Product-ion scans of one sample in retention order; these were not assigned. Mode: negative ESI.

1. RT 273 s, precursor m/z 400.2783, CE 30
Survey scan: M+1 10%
(242.7440 24.9)
(236.3355 28.9)
(235.7294 26.0)
(173.4890 100.0)
(93.5383 25.0)
(80.0214 24.3)

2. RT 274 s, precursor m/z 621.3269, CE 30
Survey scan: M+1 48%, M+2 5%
(557.7336 13.9)
(485.2804 23.5)
(408.9889 15.7)
(357.0885 100.0)
(323.1017 19.3)
(277.1119 13.3)
(169.1127 12.8)
(167.1993 12.6)
(151.0394 31.5)
(123.9721 11.1)
(112.9856 17.2)
(101.9687 12.6)
(92.0980 11.9)
(82.9640 11.7)
(78.9587 45.0)

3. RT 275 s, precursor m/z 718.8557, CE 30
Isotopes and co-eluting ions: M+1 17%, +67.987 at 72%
(702.4893 10.8)
(414.2236 9.5)
(386.0735 9.7)
(310.9311 28.4)
(242.9435 100.0)
(237.9581 9.5)
(174.9561 56.3)
(93.9915 9.6)

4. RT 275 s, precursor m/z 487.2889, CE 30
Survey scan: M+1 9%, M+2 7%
(487.2893 100.0)
(405.7859 6.0)
(350.8422 19.8)
(326.6714 4.5)
(301.1149 5.3)
(282.8558 8.7)
(282.0374 4.2)
(115.8667 5.2)

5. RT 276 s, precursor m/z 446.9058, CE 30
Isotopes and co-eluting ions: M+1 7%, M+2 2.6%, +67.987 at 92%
(359.8672 1.6)
(261.8393 1.4)
(242.9432 9.2)
(242.9317 1.6)
(174.9560 100.0)
(158.9785 1.7)
(146.9610 5.2)
(77.9181 1.3)

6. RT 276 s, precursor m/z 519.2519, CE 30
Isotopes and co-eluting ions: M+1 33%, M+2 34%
(442.8619 85.6)
(441.2719 83.3)
(434.6535 100.0)
(327.9245 86.7)
(232.1333 79.8)
(202.1261 74.2)
(121.1204 87.1)

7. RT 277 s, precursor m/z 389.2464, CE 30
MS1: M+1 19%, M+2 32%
(373.8112 73.8)
(300.7686 100.0)
(280.0621 96.2)
(263.0930 77.4)
(130.9221 76.5)
(121.9621 94.5)
(93.0868 80.0)

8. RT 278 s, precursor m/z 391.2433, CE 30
(377.1545 16.5)
(347.7164 17.0)
(254.9265 50.9)
(186.9388 100.0)
(186.9290 98.7)
(170.0486 16.8)
(148.9902 17.2)
(131.0904 14.9)
(130.0872 26.8)
(115.8625 14.6)
(112.9853 17.7)
(105.8796 18.4)
(102.9565 46.7)

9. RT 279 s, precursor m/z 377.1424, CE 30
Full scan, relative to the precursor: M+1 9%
(377.1426 27.5)
(315.1420 8.7)
(195.2120 10.0)
(116.9284 100.0)
(104.9538 45.3)
(100.9335 41.7)
(99.9257 57.6)
(84.9383 19.8)
(81.9044 9.1)
(78.0142 8.4)

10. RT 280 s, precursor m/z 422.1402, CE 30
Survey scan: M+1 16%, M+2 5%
(388.7116 6.6)
(377.1424 16.5)
(356.4248 5.6)
(341.1219 6.9)
(205.0495 5.0)
(179.1909 5.5)
(161.0931 5.4)
(144.9232 11.8)
(133.8998 4.9)
(123.8866 5.3)
(116.9280 22.0)
(100.9335 100.0)
(99.9256 82.9)
(85.9451 4.7)

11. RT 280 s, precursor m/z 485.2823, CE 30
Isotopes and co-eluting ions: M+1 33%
(485.2825 100.0)
(485.2010 0.6)

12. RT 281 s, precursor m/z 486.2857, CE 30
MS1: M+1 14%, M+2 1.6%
(486.2858 100.0)
(354.6559 0.6)
(189.1032 0.7)
(183.0917 0.7)
(121.9769 0.6)

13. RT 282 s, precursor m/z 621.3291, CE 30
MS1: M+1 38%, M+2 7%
(621.3330 10.1)
(485.2822 7.5)
(448.2792 4.8)
(431.0735 4.9)
(357.0883 29.4)
(294.9803 4.8)
(282.1721 4.5)
(181.9434 4.3)
(151.0399 100.0)
(136.8606 4.1)
(112.9854 6.3)
(92.0266 4.2)
(78.9586 16.7)

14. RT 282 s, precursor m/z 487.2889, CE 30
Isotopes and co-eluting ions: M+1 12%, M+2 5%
(487.2891 100.0)
(471.3519 3.9)
(381.2842 4.4)
(350.8430 15.1)
(282.8557 7.0)
(201.7846 4.0)
(126.9947 3.8)
(92.9428 3.8)
(90.8645 3.6)
(88.9650 3.5)
(87.0911 4.2)
(78.0464 3.5)

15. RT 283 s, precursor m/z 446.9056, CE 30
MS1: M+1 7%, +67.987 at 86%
(346.9024 1.9)
(242.9437 8.5)
(231.2419 1.5)
(215.1199 1.3)
(174.9560 100.0)
(159.1263 1.4)
(146.9607 5.3)
(100.9234 1.2)

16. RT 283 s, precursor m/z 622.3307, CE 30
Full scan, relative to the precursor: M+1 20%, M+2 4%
(485.2845 16.9)
(469.3417 7.8)
(381.1420 7.8)
(357.0912 12.3)
(249.9578 7.4)
(246.8615 8.0)
(224.1614 7.7)
(152.0435 34.9)
(151.0398 100.0)
(129.9760 9.2)
(125.0925 7.6)

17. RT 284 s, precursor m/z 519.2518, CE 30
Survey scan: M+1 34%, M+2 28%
(424.4193 100.0)
(358.1229 91.7)
(212.8217 91.8)
(171.0771 93.4)
(152.8468 92.4)
(144.1633 83.1)
(119.8762 97.9)
(116.0986 88.9)

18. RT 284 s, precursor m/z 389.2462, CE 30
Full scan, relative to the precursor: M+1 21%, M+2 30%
(166.9679 99.9)
(160.1800 87.9)
(138.8909 91.8)
(128.1528 100.0)
(86.0285 77.9)

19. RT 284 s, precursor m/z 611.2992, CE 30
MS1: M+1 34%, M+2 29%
(485.2828 80.3)
(407.1747 63.9)
(336.1122 46.6)
(313.1845 48.7)
(254.9176 50.2)
(226.2538 54.4)
(177.8921 41.6)
(175.0011 49.4)
(174.9558 49.5)
(151.0393 100.0)
(114.0977 39.4)
(85.0410 42.6)
(83.0547 40.9)

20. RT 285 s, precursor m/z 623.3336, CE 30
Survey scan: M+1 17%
(401.0917 25.1)
(388.9072 25.7)
(350.8421 49.4)
(303.7281 26.3)
(196.9389 24.4)
(152.0432 51.7)
(151.0398 100.0)
(80.0968 24.3)

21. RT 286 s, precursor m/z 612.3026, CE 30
(447.4348 20.4)
(260.9362 16.0)
(148.8877 16.4)
(148.8736 18.6)
(148.8530 41.1)
(148.8304 100.0)
(144.9392 15.8)
(94.0146 15.3)

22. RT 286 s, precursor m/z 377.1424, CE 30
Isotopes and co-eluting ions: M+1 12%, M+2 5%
(377.1443 12.8)
(372.0259 12.6)
(351.2161 12.5)
(315.1422 11.4)
(229.1972 10.3)
(119.0842 10.6)
(116.9284 100.0)
(112.9851 9.8)
(104.9537 49.0)
(100.9332 32.6)
(99.9255 51.3)
(91.9638 11.5)
(84.9384 14.4)

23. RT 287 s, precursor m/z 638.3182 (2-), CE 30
(1240.7872 31.5)
(677.0365 28.2)
(485.2832 33.4)
(408.1196 38.1)
(267.4426 27.1)
(204.6078 27.0)
(202.0242 28.1)
(173.4914 100.0)
(167.2876 32.6)
(144.4595 32.9)
(138.4874 26.8)
(112.9853 36.2)
(109.8976 26.8)
(108.7408 30.8)
(89.7516 26.5)
(86.7132 28.2)

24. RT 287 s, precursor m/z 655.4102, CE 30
(655.4196 99.6)
(449.2556 3.9)
(447.3480 3.6)
(437.2545 100.0)
(395.2431 18.7)
(347.2227 68.0)
(277.1809 85.1)
(259.1706 7.9)
(257.1546 2.8)
(219.0873 3.3)
(205.1597 15.7)
(177.0766 6.6)
(148.8499 3.3)
(148.8388 2.6)
(148.8320 8.3)
(148.8258 2.5)
(148.8203 2.5)
(148.8143 2.4)

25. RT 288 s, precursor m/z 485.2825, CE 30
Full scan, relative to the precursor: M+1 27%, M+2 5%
(485.2825 100.0)

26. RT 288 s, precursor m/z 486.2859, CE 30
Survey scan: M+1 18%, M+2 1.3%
(486.2859 100.0)
(207.1879 1.1)
(139.9185 1.1)
(126.0080 1.1)

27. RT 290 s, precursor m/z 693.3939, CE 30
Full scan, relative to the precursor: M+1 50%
(657.4280 28.5)
(655.4214 100.0)
(573.0950 4.2)
(439.2603 4.9)
(438.2567 8.2)
(437.2537 47.3)
(408.0977 4.0)
(404.0646 4.1)
(395.2428 8.5)
(348.2255 4.7)
(347.2228 25.4)
(331.9967 3.7)
(277.1810 21.0)
(277.1440 3.7)
(268.1610 3.9)
(205.1600 5.5)
(148.0244 3.7)
(124.0732 3.5)

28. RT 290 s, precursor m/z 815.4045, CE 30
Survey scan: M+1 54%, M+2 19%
(812.5522 2.0)
(786.3932 2.0)
(765.3903 2.1)
(714.9864 2.1)
(679.6545 1.9)
(420.2261 2.1)
(398.6953 1.9)
(333.7292 2.1)
(257.0365 1.8)
(209.1908 2.0)
(190.9240 2.1)
(158.9754 47.5)
(112.9857 1.9)
(112.9386 1.9)
(106.9573 1.8)
(106.8549 1.9)
(100.9335 100.0)

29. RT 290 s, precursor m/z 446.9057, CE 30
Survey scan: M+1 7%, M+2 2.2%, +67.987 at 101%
(399.3851 2.1)
(242.9432 10.5)
(241.7518 1.6)
(186.2213 1.6)
(174.9559 100.0)
(159.8408 1.7)
(146.9609 6.1)
(129.8862 1.7)
(129.1529 1.6)
(90.1078 1.5)

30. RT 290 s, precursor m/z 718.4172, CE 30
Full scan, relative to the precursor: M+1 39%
(420.0137 84.0)
(408.0127 94.3)
(345.3450 80.3)
(261.9751 90.6)
(238.7761 78.2)
(174.9546 100.0)
(169.8131 82.5)
(149.8112 79.9)

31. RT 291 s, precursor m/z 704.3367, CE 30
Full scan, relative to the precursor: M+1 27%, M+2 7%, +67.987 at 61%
(658.4306 39.4)
(534.6671 6.8)
(473.5421 5.9)
(459.8649 5.7)
(440.2632 10.4)
(439.2615 16.1)
(408.0620 6.4)
(251.7519 5.4)
(161.0991 5.1)
(154.0430 5.0)
(126.9046 5.7)
(112.9855 100.0)
(90.9878 4.9)
(90.1133 4.9)

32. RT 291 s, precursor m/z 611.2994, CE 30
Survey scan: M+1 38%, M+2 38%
(485.2825 80.3)
(480.2256 26.0)
(407.1744 25.8)
(350.6814 26.8)
(339.2155 100.0)
(271.2278 93.3)
(254.2028 25.8)
(152.1009 27.7)
(134.1697 23.1)
(112.9853 25.0)

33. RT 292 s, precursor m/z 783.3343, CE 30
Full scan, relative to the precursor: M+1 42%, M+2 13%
(668.0381 3.2)
(515.9470 3.4)
(423.2813 2.9)
(409.1850 4.7)
(301.1117 2.9)
(238.9320 3.9)
(126.9049 100.0)
(78.8696 3.0)

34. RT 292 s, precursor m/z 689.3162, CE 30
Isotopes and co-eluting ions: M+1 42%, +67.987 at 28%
(656.7600 16.7)
(644.3069 15.0)
(425.7974 13.1)
(425.7602 12.9)
(386.8102 15.5)
(325.1421 13.4)
(324.6854 16.7)
(294.1010 13.1)
(112.9855 100.0)
(83.8974 11.6)

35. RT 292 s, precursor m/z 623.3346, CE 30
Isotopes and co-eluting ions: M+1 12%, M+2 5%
(609.8696 52.0)
(488.4183 50.0)
(425.0397 56.2)
(422.3889 53.7)
(398.3880 49.8)
(354.8389 52.6)
(350.8407 56.0)
(338.7176 51.0)
(310.2938 51.4)
(260.0382 46.2)
(151.0396 100.0)
(112.9850 66.4)
(93.0049 49.6)
(81.0336 53.0)

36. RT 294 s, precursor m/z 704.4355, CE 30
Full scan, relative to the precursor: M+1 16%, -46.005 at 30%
(658.4313 63.1)
(656.4227 8.9)
(564.4783 6.9)
(488.5138 7.6)
(440.2623 14.2)
(439.2606 17.1)
(438.2583 23.6)
(350.2313 7.5)
(349.2285 8.1)
(348.2286 7.9)
(347.2239 7.5)
(320.3433 6.9)
(278.1837 7.9)
(277.1805 7.0)
(215.2743 7.1)
(209.2418 6.3)
(155.8085 6.3)
(112.9854 100.0)

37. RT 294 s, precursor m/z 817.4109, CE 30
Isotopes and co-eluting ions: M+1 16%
(575.1442 15.2)
(216.8903 14.3)
(159.9753 21.8)
(158.9751 51.2)
(102.9316 21.4)
(101.9334 42.5)
(100.9335 100.0)
(90.9077 15.0)

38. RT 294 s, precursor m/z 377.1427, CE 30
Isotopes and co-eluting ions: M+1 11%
(116.9281 95.7)
(112.9850 33.5)
(104.9534 100.0)
(99.9254 35.2)
(93.0622 24.3)
(80.0751 25.1)

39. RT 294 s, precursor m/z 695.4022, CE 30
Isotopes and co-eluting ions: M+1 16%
(657.4254 100.0)
(544.8707 34.0)
(526.3333 34.3)
(409.7277 40.0)
(258.9565 30.7)
(243.0924 30.6)
(211.1120 35.4)
(166.1059 31.0)
(109.9044 30.5)

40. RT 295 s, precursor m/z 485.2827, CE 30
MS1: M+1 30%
(485.2826 100.0)
(469.2531 0.5)
(173.4888 1.3)

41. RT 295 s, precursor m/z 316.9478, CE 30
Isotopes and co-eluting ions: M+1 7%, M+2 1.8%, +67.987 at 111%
(136.9094 1.5)
(112.9854 100.0)

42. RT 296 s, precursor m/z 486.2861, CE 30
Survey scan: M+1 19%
(486.2860 100.0)
(317.8611 1.2)
(169.8535 1.0)
(108.9554 1.1)
(90.9202 1.0)

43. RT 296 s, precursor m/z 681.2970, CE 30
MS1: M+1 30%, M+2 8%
(681.2992 100.0)
(653.3046 61.4)
(493.7761 31.0)
(288.6916 27.9)
(272.0277 26.0)
(263.7205 29.2)
(145.9078 27.3)
(111.9994 25.0)
(110.1217 26.7)
(101.0731 28.6)

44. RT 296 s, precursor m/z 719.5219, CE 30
(719.5216 100.0)
(661.0690 15.2)
(439.2825 27.3)
(406.6800 17.6)
(396.7298 14.7)
(283.8513 15.1)
(281.1573 14.6)
(279.2328 21.1)
(277.1619 15.6)
(245.0588 14.6)
(145.0611 18.1)
(144.9813 16.9)
(127.0509 33.1)
(109.0632 13.9)
(78.1034 14.1)

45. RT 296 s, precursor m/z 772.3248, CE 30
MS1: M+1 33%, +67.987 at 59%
(700.1931 11.2)
(680.3521 11.8)
(600.2918 9.8)
(550.6551 10.5)
(422.0727 9.3)
(345.2690 10.2)
(180.9726 14.7)
(171.1296 10.3)
(166.0458 10.3)
(148.9110 8.5)
(148.8528 16.6)
(148.8450 21.1)
(148.8359 37.8)
(148.8260 27.9)
(148.8177 22.6)
(148.8092 14.4)
(112.9854 100.0)
(92.0756 8.8)

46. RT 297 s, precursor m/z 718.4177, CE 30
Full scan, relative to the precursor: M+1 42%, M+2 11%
(402.7870 90.0)
(237.9428 100.0)
(180.1963 74.6)
(163.9697 72.8)
(127.8502 76.3)
(125.8798 79.0)
(117.9517 89.6)

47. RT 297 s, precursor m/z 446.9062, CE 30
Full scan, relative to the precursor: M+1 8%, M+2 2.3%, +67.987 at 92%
(442.5272 1.4)
(441.8893 1.5)
(412.8109 1.4)
(398.2284 1.4)
(359.9863 1.6)
(356.1104 1.3)
(332.7905 1.2)
(316.2478 1.4)
(242.9429 7.4)
(178.9606 1.3)
(174.9560 100.0)
(152.1491 1.3)
(146.9607 6.0)
(97.0977 1.2)

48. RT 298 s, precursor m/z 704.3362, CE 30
(658.4313 100.0)
(627.9616 7.3)
(564.3787 8.4)
(440.2618 11.3)
(439.2609 29.1)
(438.2573 20.5)
(437.2542 8.9)
(432.8634 7.3)
(406.9098 7.5)
(392.2838 7.3)
(349.2294 9.0)
(348.2267 7.8)
(278.1848 9.9)
(260.8894 8.2)
(132.1350 7.1)
(112.9855 74.4)
(82.0879 7.6)
(79.8979 7.5)

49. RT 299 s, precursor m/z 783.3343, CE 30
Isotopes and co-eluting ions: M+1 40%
(409.2123 2.6)
(402.1194 1.6)
(238.9312 3.1)
(133.8675 1.7)
(126.9049 100.0)
(102.9565 2.1)
(97.1282 1.7)
(76.0972 1.6)

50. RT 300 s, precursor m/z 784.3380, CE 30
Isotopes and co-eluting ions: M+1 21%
(750.0314 4.6)
(686.8146 4.3)
(604.4086 4.5)
(499.8758 4.1)
(334.2275 4.6)
(282.0292 4.0)
(182.1788 4.4)
(168.1925 3.9)
(152.1625 3.7)
(126.9049 100.0)
(86.0209 4.0)

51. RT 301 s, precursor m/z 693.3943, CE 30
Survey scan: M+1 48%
(657.4278 28.1)
(655.4220 100.0)
(477.8305 2.8)
(449.2546 3.1)
(439.2609 7.7)
(438.2578 5.9)
(437.2543 55.5)
(406.1494 2.6)
(395.2439 2.6)
(349.2300 2.8)
(347.2226 23.1)
(338.1017 2.5)
(331.8151 2.3)
(278.1847 3.1)
(277.1810 22.7)
(260.0941 2.5)
(219.2603 2.2)
(205.1593 5.1)

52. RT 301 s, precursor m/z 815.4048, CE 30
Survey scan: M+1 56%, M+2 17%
(810.0845 1.3)
(546.5439 1.4)
(413.4332 1.5)
(339.2164 2.5)
(210.2205 1.2)
(208.9485 1.3)
(199.2103 1.1)
(171.2162 1.4)
(158.9754 43.6)
(138.0866 1.6)
(115.9204 2.1)
(100.9335 100.0)
(85.0205 1.3)

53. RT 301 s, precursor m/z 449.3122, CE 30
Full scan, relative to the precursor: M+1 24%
(444.9161 49.6)
(337.1045 49.4)
(330.9197 50.7)
(255.2333 100.0)
(244.8871 67.1)
(227.8394 47.4)
(216.8000 52.8)
(176.9607 53.9)
(152.0889 47.0)
(149.0693 50.4)
(135.9594 49.4)
(117.8396 47.4)
(92.9276 45.7)
(76.9934 43.6)

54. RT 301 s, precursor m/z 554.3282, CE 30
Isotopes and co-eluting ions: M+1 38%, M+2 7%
(486.2857 6.1)
(327.1268 100.0)
(283.1369 10.4)
(269.2485 1.7)
(265.1259 3.7)
(118.1376 1.0)
(116.9284 12.9)
(100.9332 1.4)

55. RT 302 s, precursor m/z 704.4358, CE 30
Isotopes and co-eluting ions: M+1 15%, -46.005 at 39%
(658.4323 100.0)
(657.4294 10.0)
(440.2635 22.4)
(439.2607 24.6)
(438.2577 23.7)
(350.2313 9.1)
(349.2284 11.1)
(279.1872 13.8)
(259.9707 10.6)
(161.0070 9.2)
(148.8481 12.0)
(148.8424 14.9)
(148.8371 19.8)
(148.8298 28.2)
(148.8242 15.4)
(148.8184 9.2)
(148.8125 10.9)
(112.9854 57.7)

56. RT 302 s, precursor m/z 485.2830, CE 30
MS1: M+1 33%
(485.2826 100.0)
(485.2010 0.6)

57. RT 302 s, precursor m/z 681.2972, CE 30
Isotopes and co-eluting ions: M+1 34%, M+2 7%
(681.2977 100.0)
(653.2996 62.8)
(435.2842 14.1)
(408.8345 15.9)
(408.7583 13.0)
(407.4171 14.2)
(385.7147 14.8)
(353.4329 14.9)
(293.3664 13.1)
(285.1255 21.7)
(250.0113 12.9)
(217.7785 15.1)
(213.9198 18.9)
(143.8908 14.8)

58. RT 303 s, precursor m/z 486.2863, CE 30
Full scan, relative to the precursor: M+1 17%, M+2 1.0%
(486.2859 100.0)
(478.2264 0.7)
(320.1438 0.7)
(182.0120 0.7)
(103.9551 0.7)
(86.8913 0.6)
(83.9762 0.6)
(81.8667 0.5)
(80.0464 0.6)

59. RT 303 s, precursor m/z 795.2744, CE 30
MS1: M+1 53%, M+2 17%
(739.9993 2.1)
(545.2703 2.1)
(501.4693 1.9)
(380.8368 2.1)
(340.3891 1.8)
(280.7627 1.7)
(219.2155 2.2)
(194.0842 2.0)
(194.0460 2.0)
(158.9753 42.8)
(139.0068 9.8)
(127.0484 1.8)
(100.9335 100.0)
(96.9598 2.6)

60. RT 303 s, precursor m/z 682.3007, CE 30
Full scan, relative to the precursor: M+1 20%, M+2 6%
(682.2997 100.0)
(654.3017 97.4)
(408.9121 65.0)
(313.9624 56.5)
(221.1481 51.0)
(207.8695 54.8)

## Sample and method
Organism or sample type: Helicoverpa armigera
Instrument: Thermo Fusion Tribrid Orbitrap
Preparation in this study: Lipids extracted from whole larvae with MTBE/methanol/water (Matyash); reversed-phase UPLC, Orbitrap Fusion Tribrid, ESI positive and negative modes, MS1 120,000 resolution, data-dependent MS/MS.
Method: negative mode
Medium: artificial diet
Treatment: artificial diet (control)
Material: whole larvae
Time: mid response (12-24 h)
Dataset: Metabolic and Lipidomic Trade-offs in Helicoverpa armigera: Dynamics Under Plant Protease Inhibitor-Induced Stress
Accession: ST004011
